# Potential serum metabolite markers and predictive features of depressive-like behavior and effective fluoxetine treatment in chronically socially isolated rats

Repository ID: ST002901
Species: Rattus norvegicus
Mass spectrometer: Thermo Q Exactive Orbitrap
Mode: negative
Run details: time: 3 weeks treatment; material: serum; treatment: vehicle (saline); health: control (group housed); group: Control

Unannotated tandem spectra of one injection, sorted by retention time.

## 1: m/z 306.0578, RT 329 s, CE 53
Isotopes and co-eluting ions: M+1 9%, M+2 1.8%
**DOMINANT (>33%)** 61.9882, 68.3064, 69.7345, 71.7315, 72.6502, 105.8213, 130.7437, 163.3568, 176.0383, 192.1254, 205.4321, 210.5429, 223.4513, 263.6112

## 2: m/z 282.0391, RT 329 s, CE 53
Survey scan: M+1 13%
**DOMINANT (>33%)** 54.6154, 88.1661, 147.6380, 165.1077, 168.0788, 187.6053

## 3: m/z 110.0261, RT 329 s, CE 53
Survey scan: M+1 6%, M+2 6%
**DOMINANT (>33%)** 82.0302, 90.9389, 91.9730, 91.9781, 110.0260

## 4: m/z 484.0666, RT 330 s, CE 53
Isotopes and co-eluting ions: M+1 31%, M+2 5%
**DOMINANT (>33%)** 160.0415, 239.9965, 276.1412, 286.0119

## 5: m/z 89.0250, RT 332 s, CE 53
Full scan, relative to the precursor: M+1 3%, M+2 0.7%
**DOMINANT (>33%)** 89.0251
**MINOR (<8%)** 71.0138, 87.0094

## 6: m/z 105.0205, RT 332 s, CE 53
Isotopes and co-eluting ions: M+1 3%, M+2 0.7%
**DOMINANT (>33%)** 72.9933, 105.0206
**INTERMEDIATE (8-33%)** 59.0138, 75.0090

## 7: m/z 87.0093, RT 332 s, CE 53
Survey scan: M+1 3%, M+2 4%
**DOMINANT (>33%)** 87.0092
**INTERMEDIATE (8-33%)** 52.3937, 60.1317, 62.7042, 74.0292, 75.9530

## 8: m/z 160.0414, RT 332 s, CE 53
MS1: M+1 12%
**DOMINANT (>33%)** 160.0417
**INTERMEDIATE (8-33%)** 83.8897, 91.9750

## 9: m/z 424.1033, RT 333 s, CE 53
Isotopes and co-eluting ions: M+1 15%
**DOMINANT (>33%)** 79.9576, 91.9728, 91.9777, 158.9407, 180.0345
**INTERMEDIATE (8-33%)** 51.9825, 93.0868

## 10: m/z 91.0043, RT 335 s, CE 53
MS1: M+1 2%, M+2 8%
**DOMINANT (>33%)** 80.4607

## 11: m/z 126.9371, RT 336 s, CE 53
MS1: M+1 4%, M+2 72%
**DOMINANT (>33%)** 82.9464, 84.1167, 92.9785, 103.0490

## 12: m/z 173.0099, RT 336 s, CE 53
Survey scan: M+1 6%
**DOMINANT (>33%)** 58.4311, 60.0959, 63.0465, 65.6161, 74.4527, 83.8242, 85.0303, 86.5693, 96.3841, 124.6328, 128.4629, 130.7597, 140.0369

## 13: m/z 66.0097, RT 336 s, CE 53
**DOMINANT (>33%)** 66.0097
**MINOR (<8%)** 52.2871, 54.1739, 61.1903

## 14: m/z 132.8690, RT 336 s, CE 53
**DOMINANT (>33%)** 91.9763, 132.8694
**INTERMEDIATE (8-33%)** 87.0050, 123.9011

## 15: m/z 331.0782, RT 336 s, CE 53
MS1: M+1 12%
**DOMINANT (>33%)** 63.1610, 73.3861, 165.0994, 270.7646, 302.0393

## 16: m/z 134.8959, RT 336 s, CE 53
**DOMINANT (>33%)** 99.9269, 134.8960
**INTERMEDIATE (8-33%)** 116.9860

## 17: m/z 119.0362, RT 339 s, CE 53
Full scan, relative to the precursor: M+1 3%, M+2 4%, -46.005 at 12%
**DOMINANT (>33%)** 72.9934, 75.0090, 119.0365
**INTERMEDIATE (8-33%)** 65.5218, 69.2202, 107.4012

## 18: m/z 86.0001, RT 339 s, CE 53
**DOMINANT (>33%)** 86.0001
**INTERMEDIATE (8-33%)** 54.0976, 54.7790

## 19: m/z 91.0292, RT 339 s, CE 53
**DOMINANT (>33%)** 91.0295
**INTERMEDIATE (8-33%)** 52.7607, 61.8377, 74.2594

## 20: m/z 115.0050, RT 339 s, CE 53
**DOMINANT (>33%)** 71.0137, 73.9687, 75.9304, 84.9930

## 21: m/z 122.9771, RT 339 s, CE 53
**DOMINANT (>33%)** 79.9577
**INTERMEDIATE (8-33%)** 94.9818, 122.9772
**MINOR (<8%)** 55.6576, 75.4800, 78.1682

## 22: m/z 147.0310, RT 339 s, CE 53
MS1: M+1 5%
**DOMINANT (>33%)** 54.3479, 55.2660, 58.0435, 87.1505, 91.9746, 111.1964, 120.2158, 120.4360, 127.7932, 128.1656, 134.5568
**INTERMEDIATE (8-33%)** 62.7621

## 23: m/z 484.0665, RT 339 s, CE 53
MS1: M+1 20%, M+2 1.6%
**DOMINANT (>33%)** 54.0616, 140.8621, 160.0407, 217.2480, 307.0179

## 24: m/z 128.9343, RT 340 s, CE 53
**DOMINANT (>33%)** 52.3287, 66.1221, 66.5946, 73.8992, 75.1948, 78.4891, 81.5371, 84.6834, 85.0301, 119.5217

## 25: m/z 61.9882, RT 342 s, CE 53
**DOMINANT (>33%)** 61.9882

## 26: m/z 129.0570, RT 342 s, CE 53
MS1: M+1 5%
**DOMINANT (>33%)** 51.7027, 53.9470, 67.6511, 80.2325, 85.0301

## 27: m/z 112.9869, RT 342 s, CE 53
**DOMINANT (>33%)** 68.9958
**INTERMEDIATE (8-33%)** 55.9599, 56.9694, 69.0344, 91.9735

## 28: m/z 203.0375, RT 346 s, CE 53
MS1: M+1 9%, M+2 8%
**DOMINANT (>33%)** 115.0220, 203.0380
**INTERMEDIATE (8-33%)** 127.8606

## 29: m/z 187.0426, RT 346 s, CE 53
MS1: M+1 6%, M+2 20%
**DOMINANT (>33%)** 115.0222, 187.0430
**INTERMEDIATE (8-33%)** 124.8947

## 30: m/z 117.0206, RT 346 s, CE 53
**DOMINANT (>33%)** 73.0296, 99.9269
**INTERMEDIATE (8-33%)** 91.9752, 117.0205

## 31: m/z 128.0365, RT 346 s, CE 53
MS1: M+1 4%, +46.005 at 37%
**DOMINANT (>33%)** 60.1847, 68.6131, 89.2974, 91.9774, 99.8012, 125.7702, 128.0368

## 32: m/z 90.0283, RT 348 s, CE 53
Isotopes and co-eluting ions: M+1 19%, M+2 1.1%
**DOMINANT (>33%)** 90.0285
**MINOR (<8%)** 51.5781, 56.9751, 68.3675, 70.0799, 73.1464

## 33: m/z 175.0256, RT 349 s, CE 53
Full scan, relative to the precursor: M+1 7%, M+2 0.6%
**DOMINANT (>33%)** 54.5314, 56.5903, 66.5013, 84.6934, 87.0091, 88.0127, 111.8725

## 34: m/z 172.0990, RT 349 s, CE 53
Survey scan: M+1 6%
**DOMINANT (>33%)** 91.9737, 106.9579, 106.9655, 110.0989

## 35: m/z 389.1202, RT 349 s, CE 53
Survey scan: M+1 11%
**DOMINANT (>33%)** 61.9882, 91.9729, 290.7955, 348.2152
**INTERMEDIATE (8-33%)** 103.9641, 160.9961

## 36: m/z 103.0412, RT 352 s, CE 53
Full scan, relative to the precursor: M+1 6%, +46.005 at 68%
**DOMINANT (>33%)** 52.9854, 57.0344, 59.0136, 73.0297, 91.9723, 91.9772, 103.0414

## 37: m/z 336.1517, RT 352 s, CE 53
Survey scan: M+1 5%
**DOMINANT (>33%)** 83.9495, 91.9720, 91.9773, 182.0137, 195.1154

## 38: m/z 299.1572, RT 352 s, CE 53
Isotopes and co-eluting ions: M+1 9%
**DOMINANT (>33%)** 91.9747, 180.1061
**INTERMEDIATE (8-33%)** 50.9382, 61.0412, 93.0325

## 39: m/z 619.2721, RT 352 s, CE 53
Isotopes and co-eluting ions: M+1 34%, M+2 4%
**DOMINANT (>33%)** 50.0107, 91.9746, 548.9380, 615.0977

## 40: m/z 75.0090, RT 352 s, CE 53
**DOMINANT (>33%)** 75.0089
**INTERMEDIATE (8-33%)** 55.0455, 65.1030

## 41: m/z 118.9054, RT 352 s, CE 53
**DOMINANT (>33%)** 72.9933, 75.0089, 91.9740
**INTERMEDIATE (8-33%)** 73.0299

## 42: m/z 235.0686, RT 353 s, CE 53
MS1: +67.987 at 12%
**DOMINANT (>33%)** 71.3215, 111.6041

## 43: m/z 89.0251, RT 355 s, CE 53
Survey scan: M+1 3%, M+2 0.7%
**DOMINANT (>33%)** 89.0251
**MINOR (<8%)** 71.0139, 87.0093

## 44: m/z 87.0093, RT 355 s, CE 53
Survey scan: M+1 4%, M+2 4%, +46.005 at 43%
**DOMINANT (>33%)** 87.0094
**INTERMEDIATE (8-33%)** 55.0571, 60.5257, 69.4568

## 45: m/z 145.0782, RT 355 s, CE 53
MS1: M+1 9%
**DOMINANT (>33%)** 145.0783
**MINOR (<8%)** 50.5153, 111.4718

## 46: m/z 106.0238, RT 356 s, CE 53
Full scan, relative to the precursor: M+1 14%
**DOMINANT (>33%)** 57.6620, 64.3771, 67.0917, 68.7902, 79.4027, 81.9257, 87.5454, 106.0242
**INTERMEDIATE (8-33%)** 50.8682

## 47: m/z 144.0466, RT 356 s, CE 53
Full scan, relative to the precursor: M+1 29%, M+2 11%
**DOMINANT (>33%)** 144.0470
**INTERMEDIATE (8-33%)** 91.9724, 91.9780, 101.8874, 130.0939

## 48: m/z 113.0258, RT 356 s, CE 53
**DOMINANT (>33%)** 68.9957
**INTERMEDIATE (8-33%)** 71.5560, 71.6630, 102.2573

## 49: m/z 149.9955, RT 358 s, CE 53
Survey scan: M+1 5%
**DOMINANT (>33%)** 80.0847, 86.0988, 86.7936, 95.6375, 99.1399, 106.0058, 110.7002, 123.3877

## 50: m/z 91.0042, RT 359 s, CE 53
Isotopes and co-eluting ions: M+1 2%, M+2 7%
**DOMINANT (>33%)** 69.7683, 71.6624

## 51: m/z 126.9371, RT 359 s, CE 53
**DOMINANT (>33%)** 66.9145, 74.0617, 82.9465, 105.1217

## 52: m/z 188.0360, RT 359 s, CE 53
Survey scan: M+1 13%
**DOMINANT (>33%)** 144.0468
**INTERMEDIATE (8-33%)** 91.9759
**MINOR (<8%)** 53.0328, 57.8923, 65.9984, 82.9997, 99.9269, 104.0806, 111.1199, 167.1927

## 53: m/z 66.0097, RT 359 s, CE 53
**DOMINANT (>33%)** 66.0097

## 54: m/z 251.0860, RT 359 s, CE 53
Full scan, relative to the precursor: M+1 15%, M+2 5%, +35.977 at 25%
**DOMINANT (>33%)** 78.9636, 126.9249, 145.0784, 216.9192

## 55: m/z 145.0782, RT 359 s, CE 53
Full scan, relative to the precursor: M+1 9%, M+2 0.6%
**DOMINANT (>33%)** 62.9999, 68.4537, 87.5578, 116.8017, 128.0003

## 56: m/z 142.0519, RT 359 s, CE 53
**DOMINANT (>33%)** 56.9819, 95.2083, 100.0413, 100.9071
**INTERMEDIATE (8-33%)** 81.3119

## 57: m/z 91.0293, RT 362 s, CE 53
**DOMINANT (>33%)** 91.0296
**INTERMEDIATE (8-33%)** 53.6679, 57.1341, 63.1720, 73.7813, 82.4419

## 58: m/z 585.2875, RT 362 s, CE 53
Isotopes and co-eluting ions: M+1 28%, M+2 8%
**DOMINANT (>33%)** 59.0137, 87.9484, 262.8394, 292.1410, 448.9126

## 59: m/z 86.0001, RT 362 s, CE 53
**DOMINANT (>33%)** 85.9998

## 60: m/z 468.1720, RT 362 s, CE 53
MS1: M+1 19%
**DOMINANT (>33%)** 87.0093, 91.9721, 91.9772, 140.1511

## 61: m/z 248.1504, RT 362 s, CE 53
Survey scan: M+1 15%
**DOMINANT (>33%)** 59.0137, 71.0137, 150.9868
**INTERMEDIATE (8-33%)** 79.9184, 122.8640, 202.1954

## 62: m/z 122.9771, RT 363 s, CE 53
**DOMINANT (>33%)** 79.9578
**INTERMEDIATE (8-33%)** 94.9818, 122.9772
**MINOR (<8%)** 66.8822

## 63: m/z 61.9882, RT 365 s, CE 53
**DOMINANT (>33%)** 61.9883

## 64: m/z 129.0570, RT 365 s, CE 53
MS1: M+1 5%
**DOMINANT (>33%)** 52.5212, 67.5303, 75.8097, 84.1557, 90.7221, 105.3649

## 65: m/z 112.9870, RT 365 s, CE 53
**DOMINANT (>33%)** 68.9957
**INTERMEDIATE (8-33%)** 69.0345, 71.1855, 72.2505, 95.1854

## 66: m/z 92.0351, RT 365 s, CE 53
**DOMINANT (>33%)** 92.0353
**INTERMEDIATE (8-33%)** 53.5205, 62.3100, 64.5164

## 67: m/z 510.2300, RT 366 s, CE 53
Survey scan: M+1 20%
**DOMINANT (>33%)** 74.9524, 79.9578, 91.9766, 141.9009, 194.9565, 217.0834, 395.8925, 500.3671

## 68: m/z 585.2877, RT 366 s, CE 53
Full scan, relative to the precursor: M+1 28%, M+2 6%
**DOMINANT (>33%)** 91.9722, 133.9901, 158.9504, 389.3142, 507.8387

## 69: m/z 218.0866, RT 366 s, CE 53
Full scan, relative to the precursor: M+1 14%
**DOMINANT (>33%)** 60.9331, 78.0575, 168.1193, 182.1193

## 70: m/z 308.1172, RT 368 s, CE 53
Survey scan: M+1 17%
**DOMINANT (>33%)** 79.9577, 308.1179
**INTERMEDIATE (8-33%)** 91.9746, 97.1132, 106.9820, 124.0087, 220.0663, 294.3621
**MINOR (<8%)** 55.0451, 65.0646, 82.9610

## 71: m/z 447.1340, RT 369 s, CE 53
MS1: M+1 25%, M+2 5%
**DOMINANT (>33%)** 78.9594, 447.1345
**INTERMEDIATE (8-33%)** 149.0021
**MINOR (<8%)** 91.9741, 96.9705

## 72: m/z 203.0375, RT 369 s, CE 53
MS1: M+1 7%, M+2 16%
**DOMINANT (>33%)** 115.0224, 203.0376
**INTERMEDIATE (8-33%)** 52.1857, 58.6070, 143.2500

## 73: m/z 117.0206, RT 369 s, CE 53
**DOMINANT (>33%)** 73.0296, 99.9268
**INTERMEDIATE (8-33%)** 54.0348

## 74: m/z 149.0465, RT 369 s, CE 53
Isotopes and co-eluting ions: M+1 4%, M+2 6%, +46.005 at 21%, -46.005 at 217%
**DOMINANT (>33%)** 63.9376, 75.0087, 75.8911, 89.0251, 99.0856, 105.8918, 133.8983, 149.0464

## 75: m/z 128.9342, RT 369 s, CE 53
**DOMINANT (>33%)** 66.0501, 67.0261, 73.8868, 90.0501, 112.0736, 125.8667

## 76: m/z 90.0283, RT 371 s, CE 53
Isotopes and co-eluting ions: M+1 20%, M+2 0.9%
**DOMINANT (>33%)** 90.0285
**MINOR (<8%)** 55.6707, 62.9275, 79.3234

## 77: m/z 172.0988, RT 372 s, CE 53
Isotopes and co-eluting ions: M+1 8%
**DOMINANT (>33%)** 110.0990, 115.0774
**INTERMEDIATE (8-33%)** 71.0140, 91.9732

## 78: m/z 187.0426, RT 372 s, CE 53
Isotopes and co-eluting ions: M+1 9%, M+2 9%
**DOMINANT (>33%)** 115.0220, 187.0426
**INTERMEDIATE (8-33%)** 68.2989, 76.6394, 105.3648, 125.4937

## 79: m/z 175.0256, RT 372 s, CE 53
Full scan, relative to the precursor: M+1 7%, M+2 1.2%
**DOMINANT (>33%)** 55.0319, 102.2709, 104.2183

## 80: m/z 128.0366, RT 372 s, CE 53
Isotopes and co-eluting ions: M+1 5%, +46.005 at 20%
**DOMINANT (>33%)** 128.0368
**INTERMEDIATE (8-33%)** 50.5756, 52.7327, 62.7273, 63.3131, 69.6028, 79.5962, 93.0143, 118.2868

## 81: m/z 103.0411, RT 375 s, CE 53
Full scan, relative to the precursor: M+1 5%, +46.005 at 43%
**DOMINANT (>33%)** 55.9752, 57.0344, 59.0136, 73.0294, 79.0060, 91.9772, 103.0416

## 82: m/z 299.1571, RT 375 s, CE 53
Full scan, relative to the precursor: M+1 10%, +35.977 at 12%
**DOMINANT (>33%)** 71.0274, 91.9766, 130.0261, 179.1162, 180.1708, 213.1159

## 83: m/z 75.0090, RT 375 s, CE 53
**DOMINANT (>33%)** 75.0090
**INTERMEDIATE (8-33%)** 60.5066, 62.2361, 66.6995, 70.8757

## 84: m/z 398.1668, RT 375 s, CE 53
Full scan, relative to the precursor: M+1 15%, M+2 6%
**DOMINANT (>33%)** 53.1448, 68.8987, 74.9038, 142.5336, 152.0235

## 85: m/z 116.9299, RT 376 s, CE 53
**DOMINANT (>33%)** 73.0298, 99.9269, 116.9301
**INTERMEDIATE (8-33%)** 63.5582, 96.1406

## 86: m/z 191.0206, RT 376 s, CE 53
**DOMINANT (>33%)** 65.0910, 69.9772, 85.0301, 88.9528, 98.0691

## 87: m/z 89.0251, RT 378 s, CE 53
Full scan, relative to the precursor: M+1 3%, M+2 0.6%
**DOMINANT (>33%)** 89.0251
**MINOR (<8%)** 71.0139, 87.0093

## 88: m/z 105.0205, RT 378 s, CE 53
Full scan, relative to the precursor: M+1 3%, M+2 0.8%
**DOMINANT (>33%)** 72.9933, 105.0205
**INTERMEDIATE (8-33%)** 59.0138, 75.0090

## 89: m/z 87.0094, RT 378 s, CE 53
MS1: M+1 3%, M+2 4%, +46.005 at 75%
**DOMINANT (>33%)** 87.0093
**INTERMEDIATE (8-33%)** 50.4567, 66.2663, 76.1708, 84.7225

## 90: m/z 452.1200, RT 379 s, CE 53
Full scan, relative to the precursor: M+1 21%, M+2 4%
**DOMINANT (>33%)** 61.9883, 389.1253
**INTERMEDIATE (8-33%)** 302.8874, 337.1445

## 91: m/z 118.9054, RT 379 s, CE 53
**DOMINANT (>33%)** 72.9933, 75.0091, 91.9769
